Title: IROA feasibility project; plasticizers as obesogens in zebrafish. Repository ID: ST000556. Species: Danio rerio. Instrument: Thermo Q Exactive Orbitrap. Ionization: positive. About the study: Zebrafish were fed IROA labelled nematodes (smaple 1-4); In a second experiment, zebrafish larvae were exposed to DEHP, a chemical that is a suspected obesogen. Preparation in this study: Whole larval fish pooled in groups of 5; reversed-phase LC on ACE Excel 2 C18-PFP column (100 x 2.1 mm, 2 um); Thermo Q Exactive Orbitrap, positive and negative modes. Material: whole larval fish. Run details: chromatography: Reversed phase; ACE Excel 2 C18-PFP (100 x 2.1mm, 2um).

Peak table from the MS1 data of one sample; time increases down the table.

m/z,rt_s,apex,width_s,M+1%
405.262,986,3.7e4,6,31
88.076,988,1.2e5,3,-
179.070,989,5.6e4,3,-
98.014,990,5.8e4,49,-
88.076,990,1.2e5,3,-
98.071,994,4.1e4,42,-
126.077,994,3.9e4,39,-
150.026,997,8.3e4,6,-
167.033,997,9.5e4,6,10
279.158,998,2.0e5,6,16
369.350,998,1.5e5,118,-
436.340,998,8.8e4,6,31
422.327,998,8.1e4,6,27
71.086,998,7.5e4,6,-
429.240,998,6.5e4,6,27
113.132,998,4.9e4,6,-
190.050,998,4.5e4,6,-
449.337,998,3.7e4,6,-
370.355,999,4.8e4,111,-
371.100,1001,1.9e5,3,36
446.120,1001,4.8e4,5,-
593.159,1001,3.8e4,3,49
633.148,1002,2.4e5,3,60
223.063,1002,1.6e5,3,-
642.210,1002,3.9e4,3,65
445.120,1002,9.5e4,5,-
402.357,1003,4.6e4,5,-
758.219,1008,3.7e4,31,-
100.076,1008,3.7e4,42,-
776.228,1009,4.1e4,15,65
228.195,1009,4.0e4,4,-
699.593,1010,6.2e4,24,-
82.945,1010,5.1e4,35,-
226.179,1010,3.6e4,3,-
167.100,1010,7.9e4,122,-
353.218,1010,5.5e4,25,-
81.521,1010,4.6e4,12,-
833.239,1010,3.9e4,22,-
90.526,1010,8.7e4,28,-
289.177,1010,4.6e4,31,-
102.068,1010,3.6e4,25,-
71.060,1012,7.3e4,74,-
100.112,1012,3.6e4,30,-
81.045,1013,1.0e5,18,-
80.948,1013,1.4e5,64,-
832.236,1013,5.2e4,24,-
81.520,1013,4.7e4,3,-
146.980,1013,2.1e5,40,-
90.976,1013,2.1e5,71,-
206.140,1014,5.9e4,25,-
198.861,1014,3.7e4,24,-
226.951,1014,1.3e5,27,-
330.204,1014,8.6e4,28,-
84.081,1014,5.0e4,80,-
206.894,1014,4.3e4,26,-
123.092,1014,1.5e5,25,-
248.169,1014,1.4e5,82,-
216.922,1014,1.2e5,27,-
225.135,1014,4.6e4,53,-
111.066,1015,1.7e5,22,-
108.081,1015,1.0e5,19,-
194.118,1015,6.4e4,31,-
114.091,1015,5.1e4,75,-
160.087,1015,3.8e4,15,-
196.864,1015,3.7e4,26,-
122.547,1015,1.1e5,21,-
104.107,1016,1.3e5,29,-
107.967,1016,9.6e4,81,-
721.572,1016,4.5e4,24,-
218.919,1016,4.4e4,26,-
81.520,1017,4.9e4,6,-
74.096,1017,7.4e4,67,-
122.096,1017,4.6e4,15,-
137.107,1017,4.4e4,15,-
141.102,1018,4.8e4,29,-
81.045,1018,9.8e4,4,-
139.097,1018,5.1e4,16,-
133.076,1018,6.4e4,20,9
121.051,1019,8.2e4,30,-
130.061,1019,4.8e4,73,-
167.012,1019,4.5e4,24,-
172.152,1019,3.8e4,71,-
165.113,1019,2.6e5,73,-
88.076,1019,1.9e5,29,6
94.065,1019,1.0e5,24,9
72.081,1019,7.1e4,22,-
177.113,1019,6.8e4,67,-
158.964,1019,4.7e4,43,-
764.520,1019,9.5e4,4,-
765.522,1020,4.8e4,4,-
112.087,1021,2.5e5,1,-
128.082,1021,1.8e5,1,-
151.098,1021,1.2e5,3,-
86.060,1021,7.6e4,3,-
175.098,1021,7.1e4,1,-
129.066,1021,5.5e4,21,-
156.076,1021,4.5e4,2,-
119.081,1021,3.7e4,3,-
127.086,1021,7.0e4,3,-
76.039,1021,6.0e4,2,-
